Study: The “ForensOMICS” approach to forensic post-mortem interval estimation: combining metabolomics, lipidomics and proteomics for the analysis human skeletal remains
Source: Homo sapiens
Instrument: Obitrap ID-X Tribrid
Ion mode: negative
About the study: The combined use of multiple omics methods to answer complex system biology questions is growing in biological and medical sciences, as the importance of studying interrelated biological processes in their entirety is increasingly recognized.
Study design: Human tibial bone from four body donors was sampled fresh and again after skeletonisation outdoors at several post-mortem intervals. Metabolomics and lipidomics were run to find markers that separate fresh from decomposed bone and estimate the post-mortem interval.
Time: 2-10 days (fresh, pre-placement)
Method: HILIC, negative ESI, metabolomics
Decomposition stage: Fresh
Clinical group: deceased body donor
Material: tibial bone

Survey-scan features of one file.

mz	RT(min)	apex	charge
490.328	3.11	5.2e4	-
805.173	3.11	4.6e4	1
541.372	3.11	3.4e4	-
655.419	3.12	9.2e4	1
977.595	3.12	6.4e4	1
994.585	3.12	5.2e4	1
1091.572	3.12	4.9e4	1
882.170	3.12	4.2e4	1
627.536	3.12	3.1e4	1
435.346	3.12	3.0e4	-
881.170	3.14	4.7e4	-
493.334	3.15	1.2e5	-
395.187	3.16	3.4e4	-
385.294	3.17	4.8e4	1
697.408	3.17	3.3e4	-
510.879	3.18	6.5e4	-
582.878	3.18	5.1e4	-
466.327	3.19	6.8e4	-
469.911	3.20	3.7e4	-
646.854	3.20	3.1e4	-
537.320	3.22	4.5e4	-
473.304	3.23	3.1e4	-
1195.808	3.23	3.1e4	1
774.375	3.23	3.1e4	-
730.327	3.24	6.8e4	-
684.337	3.24	4.4e4	1
579.424	3.24	3.8e4	1
636.304	3.24	3.7e4	-
567.460	3.24	3.7e4	1
521.325	3.27	1.1e5	1
516.836	3.27	3.7e4	-
537.898	3.27	3.4e4	-
635.302	3.28	6.0e4	-
661.463	3.28	4.5e4	1
538.316	3.28	4.0e4	1
656.822	3.28	3.9e4	-
820.518	3.28	3.1e4	-
507.349	3.28	3.1e4	-
445.258	3.29	9.8e4	-
730.825	3.29	3.4e4	2
559.344	3.30	1.4e5	1
412.121	3.30	8.9e4	1
530.368	3.30	7.7e4	-
726.384	3.30	6.6e4	1
396.216	3.30	6.6e4	1
677.431	3.30	5.5e4	1
517.298	3.30	5.3e4	-
589.369	3.30	3.6e4	-
655.354	3.30	3.6e4	-
642.411	3.30	3.3e4	-
488.321	3.30	3.1e4	-
772.374	3.31	8.7e4	-
553.329	3.31	3.6e4	1
639.354	3.32	8.0e4	1
578.866	3.32	5.5e4	-
827.494	3.32	5.3e4	-
448.848	3.32	3.7e4	-
495.366	3.34	6.1e4	-
676.389	3.34	5.0e4	-
706.433	3.34	4.9e4	-
558.363	3.34	4.7e4	-
456.342	3.34	4.2e4	-
380.270	3.35	1.4e5	-
641.373	3.35	1.3e5	-
511.173	3.35	1.2e5	1
437.336	3.35	1.2e5	1
731.438	3.35	1.2e5	1
466.300	3.35	1.1e5	-
648.368	3.35	9.4e4	1
805.620	3.35	8.4e4	1
438.287	3.35	8.2e4	-
561.301	3.35	7.8e4	-
520.848	3.35	7.2e4	-
469.127	3.35	6.4e4	-
662.838	3.35	6.2e4	-
504.342	3.35	5.8e4	-
730.572	3.35	5.3e4	-
656.471	3.35	5.2e4	-
596.391	3.35	4.9e4	-
685.168	3.35	4.7e4	-
607.324	3.35	4.4e4	-
781.505	3.35	4.3e4	-
741.605	3.35	4.1e4	-
629.452	3.35	3.9e4	-
484.328	3.35	3.9e4	-
531.343	3.35	3.8e4	-
853.655	3.35	3.7e4	-
536.882	3.35	3.6e4	2
454.326	3.35	3.6e4	-
679.471	3.35	3.6e4	-
510.347	3.35	3.5e4	-
661.399	3.35	3.5e4	-
612.388	3.35	3.4e4	1
491.315	3.35	3.4e4	-
746.501	3.35	3.3e4	-
668.796	3.35	3.1e4	-
725.607	3.35	3.0e4	-
487.352	3.36	1.4e5	1
485.336	3.36	6.8e4	1
763.573	3.36	6.6e4	1
691.185	3.36	6.5e4	-
464.834	3.36	5.9e4	-
559.305	3.36	5.6e4	-
513.298	3.36	5.4e4	-
541.372	3.36	5.4e4	-
477.323	3.36	4.5e4	-
413.265	3.36	4.4e4	-
643.491	3.36	4.4e4	-
625.259	3.36	4.2e4	-
689.391	3.36	4.1e4	-
640.298	3.36	4.0e4	-
371.235	3.36	3.9e4	-
939.524	3.36	3.8e4	-
427.307	3.36	3.7e4	-
827.159	3.36	3.3e4	-
478.327	3.36	3.3e4	-
782.575	3.36	3.0e4	-
435.345	3.36	3.0e4	-
501.145	3.36	3.0e4	-
687.502	3.37	1.5e5	1
763.642	3.37	1.4e5	1
468.313	3.37	1.3e5	1
447.346	3.37	9.5e4	1
711.502	3.37	6.5e4	-
557.455	3.37	6.4e4	1
684.423	3.37	6.4e4	1
396.846	3.37	6.1e4	-
549.195	3.37	5.8e4	-
471.157	3.37	5.5e4	-
477.341	3.37	5.2e4	-
384.873	3.37	5.1e4	-
759.173	3.37	5.0e4	-
429.323	3.37	5.0e4	-
617.181	3.37	4.9e4	-
589.515	3.37	4.9e4	-
583.213	3.37	4.8e4	-
660.521	3.37	4.6e4	1
463.326	3.37	4.4e4	-
453.924	3.37	4.3e4	-
616.463	3.37	4.1e4	-
623.198	3.37	3.6e4	-
753.156	3.37	3.5e4	-
542.838	3.37	3.3e4	-
362.939	3.37	3.2e4	-
433.294	3.38	1.1e5	1
650.455	3.38	7.9e4	1
476.157	3.38	5.3e4	-
643.531	3.38	4.3e4	-
572.341	3.38	4.1e4	-
468.894	3.38	4.1e4	-
486.279	3.38	3.4e4	-
666.450	3.38	3.3e4	-
644.196	3.38	3.2e4	-
985.600	3.38	3.0e4	1
439.282	3.39	1.4e5	1
397.087	3.39	1.3e5	1
405.302	3.39	1.2e5	1
729.622	3.39	1.2e5	1
370.242	3.39	1.1e5	-
477.156	3.39	1.0e5	1
419.351	3.39	7.8e4	1
474.156	3.39	7.8e4	-
987.614	3.39	7.5e4	1
475.155	3.39	7.2e4	-
422.111	3.39	6.2e4	-
729.512	3.39	6.1e4	-
740.601	3.39	5.3e4	-
677.473	3.39	5.2e4	-
1033.621	3.39	5.0e4	1
600.808	3.39	4.6e4	-
473.155	3.39	3.8e4	-
424.235	3.39	3.7e4	-
521.911	3.39	3.4e4	-
582.399	3.39	3.4e4	-
400.907	3.39	3.3e4	-
483.326	3.40	1.2e5	-
527.287	3.40	9.8e4	1
431.191	3.40	8.9e4	-
396.257	3.40	7.3e4	1
687.575	3.40	5.4e4	1
532.821	3.40	5.3e4	-
377.299	3.40	5.0e4	-
457.388	3.40	4.8e4	-
375.255	3.40	3.8e4	-
789.658	3.40	3.7e4	1
475.325	3.40	3.2e4	-
660.398	3.41	1.1e5	-
451.175	3.41	5.9e4	-
617.475	3.41	5.5e4	1
409.289	3.41	4.7e4	-
494.150	3.41	4.6e4	-
619.564	3.41	4.1e4	-
355.283	3.41	4.0e4	-
643.554	3.41	3.1e4	-
499.354	3.42	1.3e5	1
415.232	3.42	8.3e4	1
411.268	3.42	8.0e4	-
606.321	3.42	6.7e4	-
534.282	3.42	5.6e4	1
642.375	3.42	5.5e4	-
615.460	3.42	4.8e4	-
727.495	3.42	3.0e4	-
772.482	3.43	8.4e4	1
683.420	3.43	6.7e4	-
728.494	3.43	3.4e4	-
517.388	3.43	3.3e4	-
617.352	3.44	1.5e5	1
730.436	3.44	1.4e5	-
642.555	3.44	1.2e5	-
509.349	3.44	9.9e4	-
494.358	3.44	9.4e4	-
755.638	3.44	9.1e4	1
633.340	3.44	6.4e4	-
536.197	3.44	6.2e4	-
650.367	3.44	4.8e4	1
644.380	3.44	4.5e4	-
534.354	3.44	4.2e4	-
407.208	3.44	3.6e4	-
519.388	3.44	3.4e4	-
586.324	3.44	3.2e4	-
599.326	3.44	3.1e4	-
432.193	3.44	3.0e4	-
675.387	3.45	9.9e4	-
389.300	3.45	6.6e4	1
494.329	3.45	5.8e4	1
463.377	3.45	3.5e4	-
471.310	3.46	4.7e4	-
639.354	3.47	8.2e4	-
827.495	3.47	6.1e4	1
370.158	3.47	3.5e4	-
477.368	3.47	3.3e4	-
366.086	3.47	3.1e4	-
387.095	3.49	4.9e4	1
401.923	3.49	3.8e4	-
747.166	3.50	4.4e4	-
719.146	3.51	8.0e4	1
730.327	3.51	6.6e4	-
748.164	3.51	3.4e4	1
524.370	3.52	1.3e5	-
453.367	3.52	9.9e4	1
772.374	3.52	8.9e4	1
746.165	3.53	7.4e4	-
470.358	3.53	3.9e4	1
443.339	3.53	3.0e4	-
567.344	3.54	3.6e4	1
565.329	3.54	3.1e4	-
541.372	3.57	4.2e4	-
368.888	3.57	3.0e4	-
444.222	3.58	1.4e5	1
466.243	3.58	1.2e5	1
471.258	3.58	5.8e4	1
954.995	3.61	3.6e4	-
596.487	3.61	3.5e4	-
451.352	3.64	6.1e4	-
431.310	3.64	4.1e4	-
662.838	3.66	5.9e4	-
437.361	3.66	4.1e4	1
1075.577	3.68	4.9e4	1
1029.588	3.70	4.4e4	1
516.836	3.73	4.8e4	-
403.304	3.73	3.7e4	-
652.810	3.73	3.5e4	-
577.445	3.75	1.5e5	1
559.470	3.75	5.2e4	-
608.427	3.76	3.4e4	-
451.341	3.81	5.9e4	1
459.325	3.82	8.7e4	-
693.491	3.82	4.7e4	-
423.325	3.85	6.6e4	1
584.823	3.89	3.3e4	-
452.268	3.91	1.4e5	1
473.253	3.91	4.9e4	1
442.239	3.92	1.1e5	1
798.812	3.92	3.2e4	-
446.234	3.94	3.2e4	-
434.045	3.97	4.7e4	-
469.911	4.01	4.0e4	-
556.878	4.03	3.0e4	-
1167.695	4.04	6.6e4	1
617.476	4.05	5.0e4	1
495.301	4.06	1.3e5	1
605.334	4.06	4.3e4	-
426.307	4.06	4.0e4	-
522.320	4.07	7.7e4	1
479.383	4.09	3.2e4	-
794.506	4.12	5.6e4	1
383.351	4.15	4.2e4	-
575.465	4.15	3.0e4	1
479.372	4.19	4.0e4	-
506.333	4.20	7.9e4	-
537.898	4.20	3.1e4	-
691.500	4.21	6.6e4	1
794.165	4.21	5.3e4	-
411.219	4.21	4.7e4	-
536.197	4.21	4.1e4	-
820.183	4.22	1.2e5	1
495.367	4.22	5.5e4	1
793.165	4.24	7.5e4	-
795.163	4.24	6.5e4	1
606.321	4.26	3.3e4	-
619.307	4.28	8.0e4	1
717.516	4.31	9.0e4	1
667.476	4.35	6.1e4	-
380.861	4.44	3.9e4	-
588.835	4.48	4.6e4	-
651.481	4.51	4.5e4	-
656.822	4.55	4.6e4	-
693.492	4.56	1.3e5	1
695.506	4.56	9.5e4	-
724.809	4.56	4.2e4	-
724.870	4.57	3.6e4	-
656.882	4.58	6.7e4	-
730.826	4.58	4.8e4	-
369.083	4.58	3.7e4	-
494.150	4.58	3.6e4	1
1153.715	4.59	9.9e4	1
696.510	4.59	4.2e4	-
593.403	4.60	1.3e5	1
1135.702	4.61	4.9e4	1
544.340	4.65	3.7e4	-
495.301	4.66	8.3e4	1
573.317	4.66	7.2e4	-
677.497	4.67	8.6e4	-
771.515	4.67	5.5e4	1
710.482	4.68	3.1e4	-
779.552	4.69	4.4e4	-
636.458	4.69	4.4e4	1
705.516	4.70	6.3e4	1
461.340	4.71	6.6e4	-
763.559	4.72	1.1e5	-
361.124	4.72	5.2e4	-
461.304	4.75	7.2e4	1
448.848	4.75	4.2e4	-
597.409	4.76	1.1e5	1
614.399	4.76	8.3e4	1
764.563	4.76	5.6e4	1
1119.708	4.77	4.5e4	1
711.386	4.78	5.8e4	1
587.380	4.78	4.2e4	1
1165.715	4.78	4.0e4	1
871.650	4.80	3.5e4	1
678.500	4.84	4.3e4	-
561.486	4.85	3.9e4	-
432.359	4.87	3.2e4	1
524.357	4.88	8.6e4	1
497.338	4.88	8.3e4	1
621.344	4.89	7.2e4	1
735.527	4.90	3.9e4	1
495.301	4.91	4.8e4	1
522.320	4.92	3.5e4	-
637.429	4.93	4.8e4	1
761.541	5.03	7.1e4	1
458.419	5.04	3.5e4	-
523.362	5.07	5.4e4	1
642.484	5.07	3.1e4	-
444.889	5.09	3.4e4	-
575.465	5.09	3.4e4	-
412.121	5.14	9.2e4	-
867.183	5.17	7.5e4	1
889.661	5.17	3.2e4	-
894.201	5.17	1.4e5	1
898.198	5.17	3.2e4	-
869.181	5.18	8.7e4	1
522.320	5.26	7.1e4	1
535.383	5.27	3.3e4	-
991.479	5.28	6.4e4	1
923.493	5.29	9.5e4	1
1059.467	5.29	4.8e4	-
771.495	5.29	4.2e4	-
709.503	5.30	4.9e4	1
861.462	5.30	3.0e4	-
777.489	5.31	3.2e4	1
873.666	5.31	3.1e4	1
659.507	5.32	4.4e4	-
733.499	5.34	4.4e4	1
1179.731	5.37	1.4e5	1
669.491	5.37	1.0e5	-
365.340	5.39	4.1e4	1
1189.749	5.40	8.1e4	1
685.522	5.42	5.1e4	-
1085.481	5.42	3.2e4	1
881.521	5.43	1.3e5	1
949.508	5.43	9.4e4	1
685.479	5.43	8.9e4	1
809.484	5.43	4.6e4	1
713.501	5.43	3.4e4	-
1191.763	5.45	8.1e4	1
735.518	5.45	4.5e4	1
803.504	5.45	3.1e4	1
1017.495	5.45	4.9e4	-
712.497	5.46	8.0e4	-
915.594	5.46	4.1e4	1
687.479	5.46	3.2e4	1
797.510	5.46	3.1e4	1
535.373	5.48	4.2e4	-
445.258	5.49	1.3e5	-
653.497	5.49	8.5e4	1
518.383	5.49	8.3e4	1
472.377	5.49	5.5e4	1
749.543	5.49	3.6e4	1
